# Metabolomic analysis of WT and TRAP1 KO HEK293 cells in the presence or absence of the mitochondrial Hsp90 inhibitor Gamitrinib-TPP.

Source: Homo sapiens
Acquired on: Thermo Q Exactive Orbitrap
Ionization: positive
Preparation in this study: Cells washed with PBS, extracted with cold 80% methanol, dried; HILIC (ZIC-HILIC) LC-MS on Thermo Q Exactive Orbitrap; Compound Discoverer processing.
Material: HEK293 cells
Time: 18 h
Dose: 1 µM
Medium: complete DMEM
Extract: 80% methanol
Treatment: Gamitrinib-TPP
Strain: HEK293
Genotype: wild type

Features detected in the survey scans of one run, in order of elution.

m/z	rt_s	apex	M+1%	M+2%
485.265	128	1.7e4	-	-
316.212	129	1.5e5	19	-
312.238	129	5.6e4	-	-
356.265	129	4.7e4	-	-
260.186	129	3.4e4	-	-
84.057	129	3.1e4	-	-
192.138	129	2.2e4	-	-
202.144	129	1.9e4	-	-
331.217	129	1.8e4	-	-
211.144	129	1.8e4	-	-
181.122	129	1.6e4	-	-
298.222	131	1.8e5	-	-
703.574	131	1.2e5	43	-
550.629	131	2.4e4	-	-
295.211	131	2.0e4	-	-
266.173	131	1.8e4	-	-
701.559	132	5.2e4	-	-
342.249	132	4.0e4	-	-
309.227	132	3.4e4	-	-
268.212	132	2.5e4	-	-
244.119	132	2.1e4	-	-
239.164	132	1.6e4	-	-
254.196	133	7.3e4	-	-
225.196	133	3.4e4	-	-
187.126	133	1.9e4	-	-
237.170	135	1.2e5	-	-
251.185	135	6.8e4	-	-
207.159	135	4.4e4	-	-
178.036	135	3.4e4	-	-
281.196	135	2.9e4	-	-
224.186	135	2.4e4	-	-
193.144	136	4.8e4	-	-
279.093	136	3.4e4	-	-
123.080	136	2.5e4	-	-
675.543	136	2.2e4	-	-
223.058	136	2.1e4	-	-
117.066	136	1.7e4	-	-
284.207	137	2.7e4	-	-
154.123	137	2.4e4	-	-
99.160	137	1.8e4	-	-
267.159	137	1.7e4	-	-
240.180	138	6.5e4	-	-
210.170	138	2.6e4	-	-
313.176	138	1.6e4	-	-
696.437	138	1.6e4	-	-
98.938	140	1.4e5	-	-
99.049	140	7.6e4	-	-
606.370	140	6.9e4	58	-
98.936	140	6.8e4	-	-
260.168	140	6.0e4	-	-
223.154	140	5.4e4	-	-
170.129	140	4.6e4	-	-
273.091	140	4.5e4	-	-
628.884	140	4.3e4	-	-
650.897	140	3.7e4	45	-
99.047	140	3.3e4	-	-
738.447	140	2.1e4	78	-
165.077	140	1.7e4	-	-
608.385	141	5.4e4	29	-
716.435	141	4.2e4	54	-
180.102	141	3.7e4	-	-
584.858	141	3.1e4	-	-
652.411	141	3.0e4	-	-
304.284	141	2.6e4	-	-
258.279	141	2.6e4	-	-
399.248	141	1.9e4	-	-
102.495	141	1.7e4	-	-
179.128	142	6.4e4	-	-
672.408	142	5.3e4	83	-
604.354	142	3.6e4	-	-
694.422	142	3.4e4	95	-
196.154	142	3.0e4	-	-
692.407	142	2.5e4	-	-
181.015	142	2.1e4	-	-
246.152	143	1.1e5	-	-
520.333	143	9.7e4	28	-
628.382	143	5.7e4	30	-
564.359	143	5.6e4	39	-
179.064	143	5.0e4	-	-
562.343	143	4.3e4	74	-
648.380	143	3.2e4	-	-
291.199	143	2.8e4	-	-
154.086	143	2.0e4	-	-
83.058	143	1.8e4	-	-
152.107	145	2.8e5	11	-
476.306	145	1.3e5	21	-
584.356	145	6.5e4	-	-
650.396	145	5.2e4	32	-
540.330	145	4.3e4	65	-
290.269	145	3.8e4	-	-
134.096	145	3.8e4	-	-
560.328	145	3.3e4	-	-
102.496	145	2.6e4	-	-
213.160	145	1.9e4	-	-
480.345	145	1.8e4	-	-
196.133	146	1.1e5	11	-
522.356	146	5.0e4	28	-
518.318	146	3.3e4	49	-
516.302	146	3.1e4	-	-
434.339	146	2.6e4	-	-
100.051	146	2.1e4	-	-
472.275	146	1.7e4	-	-
432.280	147	1.7e5	21	-
496.304	147	2.1e4	-	-
369.079	147	1.8e4	-	-
230.248	149	2.2e5	17	-
290.142	149	3.0e4	-	-
232.136	149	2.5e4	-	-
308.207	149	2.1e4	-	-
508.376	149	1.9e4	-	-
524.371	149	1.7e4	-	-
906.444	150	2.6e4	-	-
388.254	151	1.8e5	22	-
412.254	151	1.9e4	-	-
332.331	151	1.7e4	-	-
496.340	153	6.6e4	-	-
338.217	153	2.7e4	-	-
96.922	153	1.9e4	-	-
344.228	154	2.2e5	14	-
482.361	154	2.2e4	-	-
907.447	154	2.2e4	-	-
198.128	154	1.8e4	-	-
368.228	155	5.1e4	-	-
327.201	155	2.8e4	-	-
494.324	155	2.1e4	-	-
265.129	156	2.5e4	-	-
497.343	156	1.7e4	-	-
218.121	158	2.3e4	-	-
301.285	158	2.2e4	-	-
365.921	158	2.0e4	-	-
300.201	159	1.7e5	12	-
283.175	159	6.1e4	-	-
196.097	159	2.0e4	-	-
324.201	160	6.1e4	-	-
186.112	160	4.0e4	-	-
82.945	160	2.2e4	-	-
272.131	162	1.9e5	16	-
283.122	162	2.1e4	-	-
239.149	163	1.9e5	14	-
256.175	164	1.7e5	12	-
343.295	164	5.9e4	16	-
100.076	166	1.9e5	5	-
114.087	166	3.0e4	-	-
261.131	166	2.4e4	-	-
354.212	166	1.8e4	-	-
142.061	167	2.1e4	-	-
344.279	167	2.0e4	-	-
487.280	167	2.0e4	-	-
304.300	167	1.7e4	-	-
144.048	168	1.6e5	-	-
114.087	168	4.6e4	-	-
455.254	168	3.7e4	32	-
235.098	170	2.7e4	-	-
321.914	170	2.1e4	-	-
79.054	170	1.8e4	-	-
127.073	171	2.6e5	-	-
155.118	171	1.5e5	10	-
265.112	171	1.1e5	12	-
126.077	171	8.0e4	-	-
204.105	171	7.9e4	-	-
113.046	171	5.2e4	-	-
115.088	171	3.9e4	-	-
135.066	171	3.9e4	-	-
140.057	171	2.4e4	-	-
96.081	171	2.4e4	-	-
380.868	171	1.8e4	-	-
212.149	172	8.9e4	-	-
217.104	172	7.0e4	-	-
517.331	172	3.0e4	-	-
174.149	172	2.4e4	-	-
204.083	172	2.1e4	-	-
161.079	174	6.5e4	-	-
310.186	174	4.4e4	-	-
244.034	175	4.3e4	-	-
203.008	175	2.6e4	-	-
239.079	175	2.1e4	-	-
198.053	176	2.6e5	7	-
252.123	176	5.2e4	-	-
172.097	176	4.7e4	-	-
353.048	179	4.8e4	-	-
150.055	179	2.1e4	-	-
151.033	180	1.7e4	-	-
271.115	182	1.8e4	-	-
279.170	183	4.9e4	-	-
353.122	183	4.8e4	24	35
249.134	183	4.2e4	-	-
908.460	183	3.1e4	62	-
266.160	183	2.7e4	-	-
316.248	183	1.8e4	-	-
134.081	184	4.5e4	-	-
965.482	184	2.0e4	73	-
218.139	186	2.5e5	12	-
361.171	186	1.1e5	28	-
311.152	186	3.0e4	-	-
314.232	186	1.7e4	-	-
173.078	187	2.8e5	-	-
168.123	187	2.5e5	-	-
244.191	187	2.1e5	9	-
226.180	187	1.3e5	-	-
190.090	187	1.1e5	-	-
